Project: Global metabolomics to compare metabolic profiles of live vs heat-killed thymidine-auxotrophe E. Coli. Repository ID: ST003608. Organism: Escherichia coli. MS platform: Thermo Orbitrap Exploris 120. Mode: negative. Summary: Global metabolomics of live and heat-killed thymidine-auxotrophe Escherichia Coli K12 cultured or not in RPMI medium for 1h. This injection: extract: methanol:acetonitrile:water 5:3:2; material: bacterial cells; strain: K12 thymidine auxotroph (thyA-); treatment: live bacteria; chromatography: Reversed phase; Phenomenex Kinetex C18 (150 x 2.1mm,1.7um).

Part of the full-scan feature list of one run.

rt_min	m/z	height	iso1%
2.63	821.647	1.5e5	-
2.64	720.457	6.5e5	-
2.64	179.873	6.4e5	-
2.64	202.970	2.5e5	-
2.64	91.816	1.7e5	-
2.64	180.034	1.5e5	-
2.64	218.965	1.4e5	-
2.64	573.322	1.2e5	-
2.64	514.358	4.9e5	-
2.64	557.498	4.7e5	40
2.64	180.124	2.6e5	-
2.64	311.981	1.5e5	-
2.65	819.413	7.5e5	77
2.65	720.532	6.2e5	-
2.65	127.341	2.3e5	-
2.65	501.247	2.0e5	-
2.65	525.374	1.7e5	-
2.65	523.341	1.7e5	-
2.65	365.235	1.6e5	-
2.65	72.993	1.5e5	-
2.65	186.377	1.3e5	-
2.65	407.060	1.1e5	-
2.65	91.567	1.0e5	-
2.65	82.946	7.1e5	-
2.65	121.030	1.8e5	-
2.65	97.328	1.5e5	-
2.66	365.288	2.2e5	-
2.66	147.019	2.1e5	-
2.66	509.394	1.7e5	-
2.66	156.945	1.5e5	-
2.66	689.581	1.4e5	-
2.66	778.449	3.8e5	61
2.66	326.188	3.2e5	-
2.66	845.428	2.1e5	78
2.66	510.343	1.7e5	-
2.66	445.265	1.1e5	-
2.67	112.999	1.9e5	-
2.67	127.341	1.7e5	-
2.67	365.240	2.0e5	-
2.67	344.170	2.0e5	-
2.68	367.246	5.7e5	-
2.68	803.461	2.6e5	62
2.68	703.598	2.3e5	-
2.68	66.010	2.3e5	-
2.68	171.832	2.0e5	-
2.68	396.296	1.5e5	-
2.68	642.577	1.2e5	-
2.68	110.811	7.4e4	-
2.68	169.834	3.5e5	-
2.68	87.009	2.3e5	-
2.68	254.221	2.1e5	-
2.68	126.905	1.3e5	-
2.68	97.328	1.3e5	-
2.68	538.396	1.2e5	-
2.68	261.985	1.2e5	-
2.68	521.397	1.1e5	-
2.69	714.508	2.0e5	-
2.69	413.231	1.7e5	-
2.69	584.516	1.6e5	-
2.69	268.059	1.4e5	-
2.69	506.208	1.8e5	-
2.69	299.259	1.7e5	-
2.69	335.236	1.6e5	-
2.69	286.969	1.6e5	-
2.69	701.539	1.5e5	-
2.69	65.260	3.7e5	-
2.69	429.214	3.5e5	-
2.69	277.057	1.1e5	-
2.69	370.269	1.1e5	-
2.69	140.986	8.4e4	-
2.70	661.465	6.0e5	26
2.70	377.299	3.7e5	-
2.70	443.223	2.4e5	-
2.70	162.866	1.7e5	-
2.70	634.446	1.4e5	-
2.70	761.498	1.4e5	-
2.70	585.529	1.2e5	-
2.70	281.129	1.1e5	-
2.70	510.341	8.0e4	-
2.70	365.284	4.1e5	-
2.70	128.010	1.6e5	-
2.70	566.247	9.0e4	-
2.70	754.550	7.6e4	-
2.71	665.317	4.8e5	49
2.71	91.317	4.0e5	-
2.71	732.438	3.1e5	-
2.71	759.508	2.6e5	-
2.71	127.341	1.9e5	-
2.71	451.292	1.9e5	-
2.71	705.581	1.7e5	-
2.71	400.255	1.6e5	-
2.71	118.016	1.5e5	-
2.71	266.151	1.4e5	-
2.71	156.866	1.1e5	-
2.71	423.145	1.0e5	-
2.71	504.211	4.4e5	-
2.71	583.513	3.7e5	-
2.71	365.245	3.5e5	-
2.71	80.002	2.6e5	-
2.71	285.083	1.9e5	-
2.71	551.363	1.2e5	-
2.71	110.811	1.1e5	-
2.71	166.994	9.6e4	-
2.71	127.897	9.1e4	-
2.71	256.236	9.1e4	-
2.72	687.480	6.4e5	-
2.72	554.348	2.0e5	-
2.72	382.263	1.9e5	-
2.72	340.203	1.9e5	-
2.72	518.281	1.6e5	-
2.72	471.264	1.4e5	-
2.72	202.082	1.2e5	-
2.72	402.141	1.2e5	-
2.72	101.024	8.7e4	-
2.72	377.086	4.5e5	-
2.72	367.273	4.3e5	-
2.72	527.254	9.8e4	-
2.72	755.546	9.7e4	-
2.72	277.068	9.0e4	-
2.73	518.263	1.6e5	-
2.73	760.511	1.6e5	-
2.73	91.816	1.4e5	-
2.73	521.387	1.4e5	-
2.73	444.228	1.3e5	-
2.73	369.268	7.5e5	-
2.73	411.288	1.4e5	-
2.74	83.025	4.8e5	-
2.74	731.487	2.3e5	-
2.74	407.061	1.4e5	-
2.74	309.174	1.2e5	-
2.74	573.323	1.2e5	-
2.74	547.422	1.1e5	-
2.74	349.073	7.6e4	-
2.74	591.333	3.8e5	-
2.74	488.271	3.2e5	-
2.74	743.543	2.7e5	-
2.74	396.296	1.8e5	-
2.74	650.305	1.7e5	-
2.74	611.329	1.7e5	-
2.74	127.341	1.7e5	-
2.74	171.832	1.6e5	-
2.74	641.572	1.6e5	-
2.74	344.170	1.4e5	-
2.74	279.233	1.4e5	-
2.74	725.499	1.4e5	-
2.74	497.129	9.0e4	-
2.74	823.645	8.8e4	-
2.75	705.570	3.8e5	-
2.75	597.447	2.7e5	54
2.75	689.496	2.4e5	-
2.75	132.954	2.4e5	-
2.75	597.368	1.3e5	-
2.75	299.045	9.8e4	-
2.75	657.462	9.7e4	-
2.75	693.573	9.0e4	-
2.75	65.372	8.2e4	-
2.75	298.156	1.6e5	-
2.75	126.905	1.4e5	-
2.75	718.420	1.4e5	-
2.75	662.378	1.1e5	-
2.76	716.524	3.1e5	-
2.76	571.513	2.0e5	-
2.76	509.394	1.6e5	-
2.76	633.434	1.6e5	-
2.76	568.364	1.5e5	-
2.76	592.336	1.4e5	-
2.76	489.264	1.3e5	-
2.76	68.996	1.2e5	-
2.76	715.422	1.0e5	-
2.76	445.265	9.6e4	-
2.76	351.069	8.9e4	-
2.76	327.180	8.0e4	-
2.76	372.295	7.4e4	-
2.76	707.578	1.4e5	-
2.76	175.080	9.7e4	-
2.76	368.249	9.5e4	-
2.76	370.270	9.5e4	-
2.77	335.021	4.6e5	-
2.77	509.342	2.8e5	-
2.77	702.508	2.3e5	37
2.77	152.884	1.6e5	-
2.77	400.255	1.3e5	-
2.77	91.816	1.3e5	-
2.77	457.275	1.2e5	-
2.77	116.934	1.2e5	-
2.77	668.316	1.1e5	-
2.77	88.004	9.9e4	-
2.77	584.401	6.4e4	-
2.77	248.582	1.6e5	-
2.77	149.995	1.2e5	-
2.77	634.446	1.2e5	-
2.77	366.249	8.2e4	-
2.77	114.949	7.6e4	-
2.78	527.254	1.7e5	-
2.78	559.308	1.4e5	-
2.78	162.866	1.1e5	-
2.78	577.245	1.0e5	-
2.78	662.467	9.2e4	-
2.78	632.430	3.1e5	-
2.78	365.289	2.9e5	-
2.78	448.239	2.1e5	-
2.78	571.112	1.9e5	52
2.78	382.264	1.6e5	-
2.78	744.435	1.6e5	-
2.78	121.030	1.4e5	-
2.78	208.935	1.4e5	-
2.78	174.887	1.4e5	-
2.78	519.240	1.2e5	-
2.78	739.515	1.2e5	-
2.78	395.239	1.1e5	-
2.78	202.082	1.1e5	-
2.78	275.049	1.0e5	-
2.78	174.042	1.0e5	-
2.78	363.249	9.1e4	-
2.78	91.317	3.8e5	-
2.78	65.260	3.6e5	-
2.78	127.341	1.8e5	-
2.78	615.371	1.5e5	-
2.78	136.026	1.4e5	-
2.78	760.512	1.4e5	-
2.78	725.283	1.3e5	-
2.78	451.292	1.2e5	-
2.78	169.389	1.1e5	-
2.78	765.445	1.0e5	-
2.78	72.607	7.9e4	-
2.79	742.539	5.2e5	-
2.79	351.231	1.8e5	-
2.79	261.985	1.7e5	-
2.79	379.083	1.6e5	-
2.79	256.236	1.0e5	-
2.79	670.301	1.0e5	-
2.79	480.118	9.3e4	-
2.79	631.365	9.0e4	-
2.79	177.913	2.0e5	-
2.79	754.550	1.3e5	-
2.79	529.297	1.2e5	-
2.79	315.254	8.2e4	-
2.79	75.507	7.8e4	-
2.80	146.997	2.2e5	-
2.80	591.343	1.9e5	-
2.80	91.816	1.4e5	-
2.80	815.494	1.2e5	-
2.80	135.902	1.0e5	-
2.80	109.016	8.9e4	-
2.80	277.068	8.5e4	-
2.80	299.044	7.1e4	-
2.80	535.403	1.9e5	-
2.80	338.237	1.4e5	-
2.81	727.496	1.6e5	-
2.81	171.832	1.5e5	-
2.81	160.869	1.3e5	-
2.81	65.015	1.3e5	-
2.81	156.866	1.1e5	-
2.81	187.098	9.5e4	-
2.81	241.217	5.5e5	18
2.81	571.513	2.2e5	-
2.81	696.463	1.5e5	-
2.81	393.278	1.1e5	-
2.82	179.071	1.1e5	-
2.82	215.033	9.1e4	-
2.82	582.437	8.7e4	-
2.82	367.246	5.1e5	-
2.82	545.238	3.0e5	-
2.82	218.965	1.5e5	-
2.82	580.360	1.4e5	-
2.82	279.233	1.1e5	-
2.82	407.060	9.7e4	-
2.82	160.868	2.5e5	-
2.82	617.483	1.2e5	-
2.82	366.252	1.0e5	-
2.82	366.250	9.7e4	-
2.82	97.328	9.0e4	-
2.83	509.342	2.8e5	-
2.83	299.099	2.1e5	-
2.83	355.029	1.3e5	-
2.83	392.317	1.1e5	-
2.83	125.900	2.8e5	-
2.83	705.581	1.9e5	-
2.83	423.252	1.6e5	-
2.83	443.223	1.5e5	-
2.83	593.259	1.5e5	-
2.83	365.293	1.4e5	-
2.83	65.372	8.8e4	-
2.84	395.293	5.0e5	-
2.84	91.816	1.5e5	-
2.84	791.403	1.4e5	-
2.84	547.235	1.2e5	-
2.84	707.578	1.1e5	-
2.84	275.049	9.2e4	-
2.84	162.866	8.4e4	-
2.84	734.437	1.4e5	-
2.84	277.068	1.1e5	-
2.85	688.493	4.6e5	-
2.85	216.854	1.7e5	-
2.85	127.897	1.6e5	-
2.85	694.547	1.5e5	-
2.85	160.938	1.4e5	-
2.85	457.275	1.1e5	-
2.85	72.607	6.8e4	-
2.85	134.897	2.4e5	-
2.85	65.482	1.4e5	-
2.85	288.073	1.3e5	-
2.85	538.396	1.0e5	-
2.85	756.551	8.7e4	-
2.86	511.350	1.1e5	-
2.86	573.332	1.1e5	-
2.86	515.362	9.8e4	-
2.86	847.647	9.7e4	-
2.86	451.292	7.6e4	-
2.86	447.244	2.0e5	-
2.86	481.115	1.7e5	-
2.86	729.527	1.6e5	-
2.86	658.445	1.5e5	-
2.86	281.129	9.0e4	-
2.86	395.239	8.7e4	-
2.86	65.014	8.4e4	-
2.87	437.304	2.8e5	-
2.87	771.518	2.1e5	-
2.87	134.866	1.2e5	-
2.87	755.547	1.2e5	-
2.87	94.981	8.9e4	-
2.87	367.246	4.3e5	-
2.87	134.897	2.2e5	-
2.87	157.863	1.3e5	-
2.87	365.238	1.3e5	-
2.87	526.378	9.7e4	-
2.87	156.866	9.2e4	-
2.87	523.217	9.2e4	-
2.87	80.975	2.9e5	-
2.87	513.303	1.7e5	-
2.87	425.071	1.2e5	-
2.87	280.051	1.1e5	-
2.87	577.246	9.6e4	-
2.88	420.153	3.2e5	-
2.88	422.150	2.4e5	-
2.88	457.275	9.2e4	-
2.88	833.428	5.8e5	54
2.88	341.044	2.0e5	-
2.88	807.435	1.9e5	-
2.88	183.377	1.9e5	-
2.88	81.724	1.9e5	-
2.88	127.341	1.9e5	-
2.88	89.024	1.7e5	-
2.88	474.388	1.4e5	-
2.88	281.044	1.1e5	-
2.88	770.626	1.1e5	-
2.88	396.296	1.0e5	-
2.88	279.054	1.0e5	-
2.88	97.328	9.6e4	-
2.88	96.020	8.6e4	-
2.89	367.246	4.5e5	-
2.89	82.972	1.8e5	-
2.89	484.331	1.3e5	-
2.89	202.076	1.1e5	-
2.89	123.902	6.8e5	-
2.89	84.391	1.0e5	-
2.89	180.034	9.4e4	-
2.89	708.581	6.8e4	-
2.90	591.343	1.7e5	-
2.90	128.035	1.0e5	-
2.90	365.231	8.5e4	-
2.90	91.816	1.4e5	-
2.90	160.869	1.3e5	-
2.90	554.348	1.2e5	-
2.90	546.240	1.1e5	-
2.90	535.413	9.6e4	-
2.90	467.232	8.9e4	-
2.91	309.174	1.2e5	-
2.91	275.049	1.1e5	-
2.91	529.297	1.0e5	-
2.91	118.927	3.6e5	-
2.91	792.405	1.2e5	-
2.91	140.986	8.3e4	-
2.91	445.247	4.0e5	-
2.91	68.996	9.8e4	-
2.91	118.016	9.0e4	-
2.92	127.341	1.8e5	-
2.92	112.015	1.8e5	-
2.92	267.233	1.7e5	-
2.92	110.976	1.4e5	-
2.92	378.294	1.1e5	-
2.92	134.866	1.0e5	-
2.92	370.269	1.0e5	-
2.92	817.476	9.2e4	-
2.92	495.365	6.8e4	-
2.92	651.515	3.1e5	-
2.92	169.389	9.5e4	-
2.93	534.354	1.4e5	-
2.93	704.592	1.3e5	-
2.93	149.995	1.3e5	-
2.93	329.288	1.2e5	-
2.93	641.573	9.9e4	-
2.93	392.317	8.2e4	-
2.93	728.523	2.6e5	63
2.93	598.451	1.3e5	-
2.93	285.083	1.2e5	-
2.93	445.265	1.0e5	-
2.94	501.248	1.7e5	-
2.94	277.058	1.1e5	-
2.94	288.073	9.9e4	-
